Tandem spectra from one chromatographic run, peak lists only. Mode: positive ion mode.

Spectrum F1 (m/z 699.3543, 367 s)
110.0730 106; 129.0982 97; 164.1285 106; 231.1710 99; 241.1504 94; 275.2057 91; 333.1778 302; 433.7165 99; 474.2445 97; 489.9390 116; 490.5376 94; 514.2484 96; 522.7761 99; 524.3999 96; 538.3019 142; 545.9619 99; 585.3016 96; 597.1750 99; 609.2289 94; 668.4031 100; 678.7676 96; 699.3541 999.

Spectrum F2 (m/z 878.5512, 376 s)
184.0728 175; 218.9722 184; 290.7133 179; 291.1422 245; 357.2715 479; 358.2752 195; 381.2334 273; 388.1210 155; 415.2816 300; 461.2639 186; 469.3209 208; 482.2743 166; 482.3499 205; 486.7827 157; 487.2921 238; 490.3018 317; 505.2312 584; 506.2332 269; 540.3185 212; 564.3056 999; 565.3043 411; 565.3776 223.

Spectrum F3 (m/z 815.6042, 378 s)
115.0749 36; 215.1728 35; 319.2424 46; 337.2515 91; 338.2569 39; 355.2608 40; 357.2783 147; 358.2842 53; 367.2584 42; 369.2781 999; 369.3456 54; 370.2829 318; 387.2891 891; 387.3641 41; 388.2924 243; 389.2935 53; 405.2981 89; 415.2894 36; 422.2971 35; 423.3101 36; 445.2965 35; 458.2954 41.

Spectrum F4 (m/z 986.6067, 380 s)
104.1064 127; 120.0846 55; 166.0954 52; 198.9439 58; 275.1235 55; 278.1222 58; 337.2709 377; 338.2748 79; 347.1873 60; 381.3170 54; 394.7277 60; 416.7115 56; 505.2319 128; 543.3318 56; 564.3060 999; 565.3094 492; 565.3931 56; 566.3105 115; 592.1874 60; 592.3600 133; 641.4532 52; 873.4767 55.

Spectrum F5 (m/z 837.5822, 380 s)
206.8776 51; 223.0977 47; 287.3269 50; 300.1566 51; 357.3145 47; 360.1760 54; 369.2755 54; 387.2817 74; 415.2798 93; 443.2769 247; 443.3223 73; 444.2841 121; 444.9797 51; 445.2401 72; 445.2924 999; 446.2942 305; 447.2912 80; 459.7216 50; 463.3039 59; 489.2005 49; 635.7567 48; 788.9815 48.

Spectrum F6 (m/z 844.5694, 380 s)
186.1687 66; 201.1650 73; 227.1210 70; 242.1487 68; 311.2578 539; 321.0938 68; 337.2498 68; 355.2584 71; 357.2799 193; 369.2819 82; 391.2219 104; 434.2625 243; 435.2722 83; 447.3268 71; 450.2722 76; 452.2750 999; 452.3484 99; 453.2849 201; 454.2818 78; 454.3714 89; 456.7770 70; 532.2637 70.

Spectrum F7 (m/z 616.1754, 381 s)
95.0900 78; 105.0718 74; 135.1147 82; 177.1646 74; 184.0688 71; 206.0296 71; 226.0829 69; 235.1050 75; 298.2211 73; 321.2580 140; 335.2491 70; 337.2685 73; 357.2795 118; 358.2777 157; 365.7244 76; 411.1925 101; 429.2171 122; 557.1622 246; 558.1631 114; 559.1624 89; 614.1824 108; 616.1763 999.

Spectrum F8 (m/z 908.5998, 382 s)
104.1068 43; 104.1270 15; 247.1484 17; 275.1304 15; 303.2610 15; 337.2724 28; 357.2776 32; 424.4904 16; 457.2345 100; 458.2347 38; 513.2572 19; 515.1874 18; 515.2835 26; 515.7289 17; 516.3063 999; 517.1097 15; 517.3075 389; 518.3192 106; 519.3339 28; 522.2837 24; 543.3279 15; 629.8419 15.

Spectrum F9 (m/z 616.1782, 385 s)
119.0872 52; 151.0215 42; 207.0038 63; 223.1517 46; 225.1069 43; 241.1142 42; 313.1899 40; 335.2314 43; 357.2792 99; 358.2724 54; 371.2119 41; 382.2619 40; 400.3409 44; 418.9556 47; 532.5817 44; 539.2727 41; 555.1655 65; 557.1642 367; 558.1666 166; 559.1574 54; 614.1750 148; 616.1791 999.

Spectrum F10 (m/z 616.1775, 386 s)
135.0007 40; 169.7949 43; 228.1711 36; 338.2880 63; 368.9287 41; 371.2346 34; 405.7760 37; 433.2963 37; 443.3383 36; 453.7961 44; 473.2246 34; 491.8429 34; 530.3906 37; 543.1536 36; 544.1579 35; 553.0928 40; 555.1788 55; 556.1809 55; 557.1606 529; 558.1708 188; 614.1830 99; 616.1751 999.

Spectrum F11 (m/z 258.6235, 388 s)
51.9062 79; 91.0514 79; 112.9974 77; 118.9226 223; 136.9299 999; 148.0652 94; 154.9440 256; 161.9618 114; 172.9531 321; 172.9929 126; 181.0511 88; 190.9609 220; 191.0086 99; 192.9544 238; 198.0001 98; 201.1058 79; 201.1650 100; 204.0709 85; 215.1385 79; 228.1376 89; 228.9785 168; 231.0049 82.

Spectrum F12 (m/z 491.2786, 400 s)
85.0481 132; 95.0823 232; 109.0807 178; 124.9970 216; 155.0100 139; 163.0305 132; 167.1553 180; 183.1194 141; 184.0721 999; 215.0980 141; 240.0564 123; 241.1571 146; 263.2429 146; 276.0710 162; 317.0888 134; 337.2700 212; 338.0154 137; 338.2783 132; 449.0403 130; 455.1859 125; 488.3793 173; 489.3368 248.

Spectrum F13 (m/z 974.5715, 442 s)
88.0383 105; 106.0512 140; 155.0080 111; 184.0742 140; 186.0200 123; 260.0495 108; 341.3051 829; 341.3528 173; 342.3049 353; 353.9453 125; 354.3039 111; 421.2703 524; 422.2794 108; 508.3033 541; 509.3118 159; 524.3688 425; 525.3755 178; 526.3135 999; 527.3219 286; 528.3381 105; 970.6728 234; 971.6702 167.

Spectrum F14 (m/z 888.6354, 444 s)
169.0990 41; 177.1253 40; 198.0478 38; 203.1412 54; 216.0586 52; 216.0966 48; 340.3426 37; 341.3051 433; 342.3038 70; 421.2841 43; 464.3160 251; 465.3207 152; 481.6646 38; 482.3228 999; 482.3813 66; 482.4240 43; 483.3279 285; 484.3319 57; 485.2705 41; 504.3033 42; 532.2470 42; 546.3527 82.

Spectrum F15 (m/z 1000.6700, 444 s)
184.0730 112; 216.0605 133; 341.3046 306; 341.3548 79; 342.3083 96; 421.2729 94; 441.3279 56; 464.3129 166; 465.3176 175; 482.3240 999; 483.3284 236; 484.3337 64; 504.3033 132; 505.3074 109; 520.3391 49; 522.3535 111; 523.3691 79; 524.3728 279; 524.4236 57; 529.2931 51; 548.2923 81; 548.3772 52.

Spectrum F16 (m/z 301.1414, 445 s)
103.8872 118; 107.0514 110; 118.9196 158; 136.9314 999; 138.9368 89; 140.9285 86; 149.0102 94; 154.9410 411; 162.1838 108; 172.9503 89; 177.9672 99; 190.9632 246; 192.9561 179; 196.9444 101; 196.9723 94; 210.9644 172; 219.0134 89; 228.9753 184; 229.0004 94; 230.9901 104; 269.0024 88; 282.9532 89.

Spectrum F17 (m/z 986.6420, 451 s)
104.1056 103; 105.1039 55; 184.0739 81; 262.1543 54; 414.6572 59; 447.2643 70; 452.6870 58; 474.2800 58; 504.3068 62; 509.2668 73; 511.7730 77; 513.4517 88; 524.3725 999; 524.4874 86; 525.3754 344; 525.4352 59; 526.3775 72; 527.3914 58; 546.2648 80; 546.3534 167; 547.3676 122; 911.0801 58.

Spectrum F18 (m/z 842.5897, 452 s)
104.1075 233; 157.0833 57; 184.0794 56; 185.0751 59; 186.9349 62; 279.8062 57; 327.2541 60; 339.2944 62; 451.7576 58; 487.2795 273; 488.2888 89; 493.3036 56; 506.3603 61; 524.3729 66; 546.3553 999; 546.4404 79; 547.3584 251; 547.6185 61; 548.3660 88; 570.2932 71; 661.6080 91; 780.6415 68.

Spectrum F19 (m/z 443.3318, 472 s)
85.1011 160; 89.0688 183; 98.9805 95; 99.0814 104; 114.0883 138; 123.0456 130; 127.0220 123; 136.0710 97; 137.0592 127; 151.1140 71; 165.0581 138; 183.0869 78; 242.1765 97; 250.2140 93; 257.2400 95; 276.8010 142; 294.1906 140; 311.1871 147; 325.3250 80; 382.2025 153; 441.4393 88; 443.3345 999.

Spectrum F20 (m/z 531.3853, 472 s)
79.0423 101; 86.0961 76; 132.0991 84; 135.1159 68; 143.0031 68; 187.9250 71; 195.0046 79; 196.0498 89; 226.1842 79; 235.0834 76; 237.1299 78; 241.2741 73; 279.2704 74; 293.1687 89; 321.1578 93; 323.1416 67; 323.9282 63; 341.3030 71; 342.2953 70; 355.2096 79; 457.2529 71; 531.3860 999.

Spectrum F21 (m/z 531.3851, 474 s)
132.1083 110; 152.0807 138; 155.0119 127; 159.0773 116; 165.0697 140; 183.0439 92; 189.1587 127; 195.0047 105; 209.0448 101; 240.2594 103; 245.0776 103; 260.1880 118; 334.2376 103; 356.1657 118; 369.1686 140; 389.2101 92; 394.3408 112; 406.1198 144; 430.3132 135; 463.2575 101; 505.0091 112; 531.3826 999.

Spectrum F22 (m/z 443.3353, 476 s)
98.9866 55; 122.1061 56; 127.0198 67; 133.1066 92; 139.1080 80; 146.0479 73; 147.1140 56; 155.0000 96; 155.0296 56; 156.1006 80; 159.1303 67; 225.1336 89; 257.2182 85; 276.1670 83; 314.2793 96; 321.2333 52; 336.2437 79; 399.2476 55; 399.2754 59; 439.1295 55; 441.3022 72; 443.3342 999.

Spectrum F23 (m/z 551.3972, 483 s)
104.1091 152; 116.0738 130; 119.0872 140; 123.1143 136; 184.0755 188; 197.0730 142; 197.1188 294; 199.9578 128; 206.1264 199; 243.1407 841; 337.2090 130; 341.3148 148; 374.2566 999; 374.7625 922; 375.2603 338; 375.7564 148; 376.2563 134; 376.3269 130; 393.2336 128; 409.6576 134; 495.2701 130; 532.3796 136.

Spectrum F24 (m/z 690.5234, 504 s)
83.0869 82; 239.2376 89; 240.1284 401; 241.1284 320; 245.0217 97; 313.2718 142; 353.2587 83; 355.2697 107; 356.2742 123; 357.7431 124; 358.2387 142; 359.2440 999; 359.7437 647; 360.2437 481; 360.7416 437; 361.2440 164; 363.2929 110; 380.2524 91; 406.3043 92; 479.2492 108; 481.2460 134; 690.5335 100.

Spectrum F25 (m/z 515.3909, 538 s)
95.0860 113; 112.9995 108; 143.0174 110; 144.9447 104; 155.9613 130; 162.0622 133; 164.9190 104; 184.8878 150; 200.8522 110; 213.1604 106; 246.0963 135; 260.1303 108; 329.1727 113; 334.1541 117; 340.2976 102; 397.2713 117; 402.0958 128; 415.2075 113; 479.3059 141; 494.0400 128; 512.5552 106; 515.3880 999.

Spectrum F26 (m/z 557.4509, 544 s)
133.0857 62; 170.0696 66; 189.0989 68; 219.2520 115; 225.0590 70; 242.2859 76; 250.1893 96; 251.9059 66; 282.2152 82; 301.2100 999; 302.2201 237; 304.2902 62; 339.2612 91; 355.0755 71; 409.3276 83; 412.8420 78; 425.3635 78; 476.3606 83; 495.2257 66; 515.3214 64; 528.3326 68; 557.4585 72.

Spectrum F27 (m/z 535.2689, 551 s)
123.1206 145; 142.9413 152; 143.0108 213; 199.7859 127; 230.1236 165; 237.1819 143; 256.2558 140; 267.0703 159; 282.2765 396; 339.7404 154; 369.3252 131; 419.2342 131; 434.2353 129; 434.2726 145; 435.2476 213; 462.2184 129; 496.3135 145; 507.2791 184; 516.1934 150; 533.3558 156; 533.4158 179; 535.2693 999.

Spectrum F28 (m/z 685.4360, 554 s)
117.0889 112; 175.1305 135; 184.0694 289; 189.9663 87; 205.1061 89; 228.9523 117; 229.1598 104; 258.1178 92; 268.8198 110; 268.8654 92; 325.2823 98; 327.3254 108; 372.2614 87; 381.3145 108; 382.2923 125; 421.0203 104; 511.6964 87; 563.3826 92; 597.3704 110; 616.3009 94; 683.4326 154; 685.4373 999.

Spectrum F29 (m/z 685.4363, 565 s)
137.1315 55; 155.1111 66; 184.0720 62; 204.0826 68; 206.0867 53; 273.0933 54; 280.7909 39; 282.2718 53; 354.8992 47; 376.3343 43; 404.8354 50; 422.2450 42; 465.4598 53; 467.9162 60; 489.2935 42; 543.0593 66; 546.6274 44; 570.2498 46; 601.9464 58; 618.0395 47; 674.6426 43; 685.4340 999.

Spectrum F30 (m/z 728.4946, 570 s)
117.0912 55; 184.0723 211; 186.1231 55; 215.1449 51; 267.9605 52; 273.6951 55; 290.0905 53; 352.7796 48; 388.1922 51; 425.9339 47; 585.4937 45; 586.4150 49; 685.4349 999; 686.4371 541; 686.5289 53; 687.4403 280; 688.7604 45; 704.4363 48; 708.6691 48; 726.5119 49; 726.5480 52; 728.4903 69.

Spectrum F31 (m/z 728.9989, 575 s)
117.0941 37; 184.0715 136; 186.1273 37; 215.1432 43; 257.2435 34; 273.1900 35; 274.1849 34; 368.2720 30; 439.0541 31; 462.8516 35; 585.4232 36; 638.2609 43; 685.4329 999; 685.8503 30; 686.4383 571; 687.4387 228; 688.4307 33; 703.4708 46; 713.7040 35; 726.4495 35; 726.5532 33; 728.9931 53.

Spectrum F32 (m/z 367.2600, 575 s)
120.9861 241; 125.0027 237; 133.0651 266; 133.9931 187; 140.9851 275; 149.1364 221; 161.1702 266; 183.1836 237; 184.1807 204; 185.1830 270; 185.8896 225; 213.8170 225; 221.2342 325; 229.1869 216; 247.2079 283; 254.1443 212; 310.2763 229; 311.9768 204; 324.3275 999; 325.3283 383; 349.3223 266; 350.3116 229.

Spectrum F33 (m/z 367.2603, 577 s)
75.9643 228; 93.0790 223; 96.0831 411; 119.0849 297; 126.1119 360; 132.9918 474; 139.8733 280; 147.1139 251; 171.1990 268; 173.0611 303; 175.1384 308; 183.1813 668; 184.1700 303; 184.8856 205; 255.0325 205; 262.2444 245; 264.2602 251; 267.2707 337; 310.7878 297; 324.2864 274; 324.3228 999; 325.3238 445.

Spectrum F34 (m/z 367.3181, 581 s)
91.0971 144; 95.0881 205; 109.0994 141; 121.0956 172; 123.1186 133; 124.0888 185; 138.0993 172; 147.0296 125; 166.1623 163; 183.1907 133; 184.1701 125; 193.1192 152; 231.2229 141; 249.2720 213; 258.1499 138; 282.1250 160; 309.0802 141; 318.3468 163; 320.9554 141; 324.3251 999; 325.3230 244; 336.8234 155.

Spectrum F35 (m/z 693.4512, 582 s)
125.0917 60; 161.1578 72; 184.8911 54; 211.0945 81; 284.8226 57; 331.1020 51; 343.0908 61; 349.2375 52; 367.3141 55; 394.2704 52; 407.2429 51; 437.2776 62; 438.2097 60; 468.0970 73; 495.2699 66; 505.3493 184; 506.3647 107; 643.3689 56; 664.4667 57; 691.4592 69; 691.6111 63; 693.4538 999.

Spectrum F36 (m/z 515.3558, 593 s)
114.0587 115; 167.0140 117; 181.0887 137; 187.1575 137; 190.9099 106; 201.0497 99; 249.0867 135; 283.2578 95; 284.8291 168; 286.6974 102; 295.0644 124; 297.2024 146; 305.1369 113; 313.1295 108; 317.2516 113; 361.1994 95; 381.8067 97; 427.2675 99; 458.9936 99; 469.3576 102; 513.4097 124; 515.3559 999.

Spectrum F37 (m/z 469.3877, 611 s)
75.8778 106; 133.0859 128; 166.1700 114; 176.0632 91; 184.8903 110; 203.1977 95; 207.1040 114; 209.0768 93; 287.1759 95; 328.9714 83; 341.3000 104; 388.3408 87; 425.2488 95; 425.2863 93; 426.3276 132; 426.9804 85; 428.2876 91; 435.1231 99; 451.1830 85; 453.3309 104; 467.4565 140; 469.3849 999.

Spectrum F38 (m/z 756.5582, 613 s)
87.0451 65; 116.0824 64; 133.0836 70; 150.0532 72; 158.9849 53; 184.0742 299; 221.0512 68; 226.9477 56; 272.9851 60; 333.9948 55; 363.3072 61; 382.9927 54; 414.3015 64; 433.3378 52; 466.3098 56; 561.3472 68; 599.3064 53; 691.0731 54; 693.4528 53; 696.6548 59; 727.9866 53; 756.5605 999.

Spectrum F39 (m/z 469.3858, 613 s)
106.0850 100; 119.0893 167; 141.0419 132; 183.0443 170; 235.2455 116; 254.2419 137; 282.0984 135; 287.1759 105; 296.1516 170; 300.1985 102; 304.1169 132; 329.1518 128; 341.2948 105; 359.1551 123; 369.1694 128; 394.3456 156; 427.3132 121; 430.3099 105; 464.6758 181; 466.5588 98; 467.3191 125; 469.3844 999.

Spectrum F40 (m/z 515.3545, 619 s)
93.0463 94; 147.0848 94; 158.9645 99; 177.0824 104; 178.0254 107; 190.9039 84; 194.9547 104; 242.2880 79; 256.2590 86; 265.2173 88; 283.2576 81; 304.0816 96; 313.1152 107; 336.8374 81; 337.8049 83; 347.1819 99; 383.2140 94; 418.2103 93; 426.7989 91; 444.8121 84; 513.4156 147; 515.3495 999.

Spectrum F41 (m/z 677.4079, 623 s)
99.0855 174; 115.0779 162; 118.0934 200; 157.1204 197; 164.1466 195; 175.1332 159; 233.1738 147; 241.0090 233; 268.8199 168; 302.0610 203; 331.2393 168; 341.9097 168; 342.7786 180; 355.1464 165; 379.2165 156; 611.3909 183; 631.4117 180; 661.4640 165; 663.2546 174; 670.0654 153; 675.4425 156; 677.4089 999.

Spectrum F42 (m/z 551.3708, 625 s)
132.1016 802; 133.0858 746; 142.9344 661; 143.0215 732; 199.0423 873; 249.1308 746; 297.1100 704; 313.2810 929; 331.2285 802; 331.9090 999; 338.9719 802; 347.2269 802; 381.2900 774; 387.0529 774; 409.2631 802; 414.1718 661; 419.2929 971; 501.2020 718; 537.3810 704; 549.2704 901; 551.3630 760; 551.3774 788.

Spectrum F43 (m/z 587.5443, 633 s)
103.0137 137; 120.0302 163; 159.0974 119; 176.1393 152; 184.8853 119; 184.9077 119; 185.8895 104; 190.8988 132; 284.8221 174; 322.9773 98; 384.2534 98; 417.0444 106; 421.2280 113; 442.8857 156; 459.2359 96; 503.2149 122; 545.3447 100; 549.5772 100; 560.3147 111; 569.8029 102; 585.4236 109; 587.5450 999.

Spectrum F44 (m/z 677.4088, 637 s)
131.0345 108; 142.9368 296; 142.9653 134; 164.9193 125; 245.1869 123; 264.8477 242; 287.1859 108; 357.1048 108; 380.2471 177; 496.3410 108; 508.3658 112; 511.0900 136; 613.3244 119; 619.4885 112; 640.9409 108; 652.4462 127; 653.0302 110; 653.4519 149; 659.3341 108; 674.4777 188; 675.4427 429; 677.4092 999.

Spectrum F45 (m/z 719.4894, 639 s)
99.0823 351; 117.0954 532; 137.1269 287; 158.9121 273; 164.9203 291; 184.0756 273; 200.1151 259; 203.1341 273; 216.9203 287; 226.9505 347; 264.8451 712; 265.8468 273; 295.1328 314; 300.7875 259; 359.2641 282; 379.2746 291; 413.8279 347; 438.1924 282; 510.2004 296; 511.2795 999; 650.4165 273; 719.4924 980.

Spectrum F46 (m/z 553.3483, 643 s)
108.0844 120; 142.9388 999; 158.9698 91; 171.0223 90; 183.2190 87; 251.2437 117; 252.8753 83; 271.0375 81; 309.1605 87; 328.7658 83; 385.1780 127; 437.2693 84; 448.7161 80; 483.3318 91; 497.2648 133; 498.2666 90; 512.2863 111; 530.3264 98; 550.6323 291; 551.3036 80; 551.4080 192; 551.6295 151.

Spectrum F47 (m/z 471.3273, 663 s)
82.1183 80; 120.9836 142; 135.1157 109; 183.1565 144; 185.0553 126; 194.9904 95; 196.9996 97; 200.8715 102; 241.0421 97; 242.8447 100; 266.9872 84; 274.8032 111; 282.8289 109; 284.0504 137; 293.0864 89; 302.8517 93; 337.9577 100; 361.7879 82; 381.3046 129; 427.3895 86; 469.3370 120; 471.3261 999.

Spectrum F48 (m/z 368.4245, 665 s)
91.1292 43; 115.9601 48; 140.0730 81; 170.1367 62; 184.1914 80; 184.8908 92; 185.1855 102; 187.0024 95; 197.1145 71; 213.1111 100; 223.0680 95; 324.3262 221; 324.3792 48; 325.3318 78; 349.3187 71; 366.2032 66; 366.4200 69; 366.4543 66; 366.8121 67; 368.4220 999.

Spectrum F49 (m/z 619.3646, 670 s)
107.9705 217; 140.0635 151; 142.0988 156; 162.0494 140; 176.0653 291; 202.9507 170; 216.9294 135; 220.9974 140; 226.9471 140; 252.9572 159; 284.2619 162; 317.8815 145; 337.0233 156; 368.8323 173; 406.9812 145; 481.2092 140; 485.1680 176; 516.3195 143; 540.0051 170; 617.4390 154; 617.4948 184; 619.3701 999.

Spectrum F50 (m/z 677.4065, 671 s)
87.0430 137; 162.0494 120; 181.9508 101; 222.9788 85; 294.9786 85; 300.8042 97; 301.0525 97; 336.9285 101; 357.2467 120; 372.1689 87; 377.2443 103; 389.3472 85; 454.2440 127; 458.3884 101; 515.3264 97; 521.0052 92; 569.0058 104; 656.0038 110; 657.4965 103; 675.3696 111; 675.4501 101; 677.4071 999.

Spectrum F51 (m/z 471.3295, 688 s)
80.9482 179; 104.9780 86; 118.0803 95; 133.0008 114; 135.0004 97; 162.0343 88; 176.0673 105; 182.8987 128; 184.8907 111; 194.0232 114; 205.0860 107; 216.9237 88; 219.0956 92; 242.2787 95; 254.8671 103; 267.1177 90; 280.8439 103; 304.9766 84; 347.0782 90; 370.0743 93; 469.3811 137; 471.3270 999.

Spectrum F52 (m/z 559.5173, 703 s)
59.9850 121; 80.9467 147; 90.9797 121; 123.1298 130; 133.0242 136; 135.0030 123; 135.1164 121; 158.9712 125; 219.0640 125; 240.9817 139; 252.2676 143; 264.2699 999; 282.2809 207; 284.8063 132; 321.0913 147; 343.8355 172; 355.6681 132; 421.7440 132; 557.4265 123; 557.4594 130; 557.7363 121; 559.5190 596.

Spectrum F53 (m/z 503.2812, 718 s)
90.9794 130; 162.9964 95; 184.8881 113; 270.9685 97; 320.8766 99; 335.1651 111; 342.1814 110; 343.2339 97; 371.1651 82; 376.4072 88; 399.2313 84; 412.2762 84; 441.2433 100; 443.0615 84; 457.2763 334; 458.2838 133; 462.4023 91; 500.3874 102; 501.2987 84; 501.3447 142; 501.4730 95; 503.2842 999.

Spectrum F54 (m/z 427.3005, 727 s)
82.9435 135; 107.9639 131; 122.9834 115; 132.9888 157; 134.9999 101; 158.9626 184; 162.0489 129; 162.9992 121; 214.9569 119; 226.9502 242; 242.8535 153; 247.0161 99; 258.9635 103; 309.3301 135; 315.1256 105; 333.1541 125; 356.1117 121; 391.7382 111; 425.2657 107; 425.3071 105; 425.3563 113; 427.3036 999.

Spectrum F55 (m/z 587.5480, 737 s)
72.8913 124; 132.9872 133; 157.1154 107; 163.0051 131; 176.0641 152; 206.0581 107; 216.9184 120; 218.9164 222; 226.9468 113; 233.0915 113; 242.8521 122; 247.8459 137; 255.9761 157; 256.9024 115; 258.9584 111; 288.0014 113; 339.0705 126; 377.2834 118; 382.8561 107; 477.8103 139; 517.2919 113; 587.5481 999.

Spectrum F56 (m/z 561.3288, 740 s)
82.9479 144; 120.9911 140; 135.0013 178; 158.9699 144; 174.0205 164; 176.0719 166; 194.8894 154; 201.1776 147; 203.0910 137; 235.2008 147; 247.8410 154; 267.0577 144; 288.9957 156; 311.1260 137; 455.9859 169; 457.2715 135; 493.2040 171; 548.4396 135; 551.2643 137; 559.3828 821; 559.5188 999; 561.3286 809.

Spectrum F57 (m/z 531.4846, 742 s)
120.0019 106; 121.8951 97; 122.9795 106; 134.0206 140; 135.0022 260; 162.0509 110; 203.0641 106; 205.0348 95; 215.0598 99; 226.9482 182; 240.9593 127; 260.1527 171; 276.9399 108; 318.7862 110; 371.1956 91; 413.3140 104; 424.7930 97; 426.7947 100; 463.9809 93; 499.2718 123; 507.3391 112; 531.4841 999.

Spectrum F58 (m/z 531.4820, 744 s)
90.9765 149; 127.0373 168; 158.9680 320; 160.0284 168; 167.0826 130; 176.0675 139; 184.8929 130; 200.9596 125; 226.9503 247; 247.9481 125; 250.1220 135; 252.9689 163; 270.9970 146; 273.1019 161; 344.7701 149; 355.1486 166; 365.0806 127; 416.3897 137; 429.2403 137; 465.0633 154; 486.4373 142; 531.4825 999.

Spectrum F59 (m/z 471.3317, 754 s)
135.0053 70; 172.0350 70; 174.8703 61; 184.8947 99; 206.8923 62; 234.0517 83; 261.1095 55; 268.9993 54; 271.1096 61; 272.0891 67; 287.1926 68; 311.1035 68; 328.0778 97; 334.8127 65; 410.4383 78; 411.1675 65; 414.2650 55; 416.0917 86; 431.0771 62; 469.2762 58; 469.3867 62; 471.3279 999.

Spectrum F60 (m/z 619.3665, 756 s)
128.9561 118; 181.9457 116; 196.8663 118; 221.0243 142; 243.8874 116; 247.2079 135; 322.9580 118; 338.9497 130; 360.9803 142; 377.2216 106; 418.9711 128; 422.2856 149; 463.3477 125; 481.2636 123; 481.3058 130; 483.2802 238; 573.4138 132; 582.3656 120; 595.4237 171; 616.5723 152; 617.3964 205; 619.3649 999.

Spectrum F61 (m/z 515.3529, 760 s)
158.9595 130; 161.0162 137; 175.0173 201; 176.0655 127; 216.9179 262; 217.0203 182; 217.1024 130; 217.9438 148; 242.9351 182; 244.8485 135; 280.8672 174; 283.2543 140; 284.2722 127; 289.3421 132; 351.1714 132; 358.9473 127; 469.3117 132; 469.3463 127; 471.7332 153; 512.5058 127; 513.3985 177; 515.3576 999.

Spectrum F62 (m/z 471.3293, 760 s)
134.0184 133; 176.0734 141; 191.1323 105; 195.0214 107; 208.8868 101; 244.2102 148; 247.0452 116; 249.0050 118; 285.1410 90; 287.1518 107; 287.1821 105; 306.9482 114; 321.2328 90; 349.2147 129; 360.3194 107; 371.1651 92; 423.2909 90; 425.3136 105; 449.2588 90; 469.2152 163; 469.3800 129; 471.3273 999.

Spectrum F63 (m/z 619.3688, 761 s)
134.0187 134; 145.0839 118; 184.8913 122; 210.0497 118; 226.9594 128; 236.1704 113; 282.0787 115; 289.0251 142; 296.9460 111; 310.9707 126; 313.1865 120; 319.0054 144; 338.9359 124; 398.1764 136; 417.2446 124; 440.9480 160; 560.5005 565; 561.5026 138; 562.9120 111; 616.5820 115; 617.3835 172; 619.3647 999.

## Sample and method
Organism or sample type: Mus musculus
MS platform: maXis
Study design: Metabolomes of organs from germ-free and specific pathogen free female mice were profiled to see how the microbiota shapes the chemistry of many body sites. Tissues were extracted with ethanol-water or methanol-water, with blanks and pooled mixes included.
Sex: female
Method: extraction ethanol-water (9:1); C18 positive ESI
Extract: ethanol-water (9:1)
Genotype: specific pathogen free
Health: healthy
Title: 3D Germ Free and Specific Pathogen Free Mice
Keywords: mouse
Accession: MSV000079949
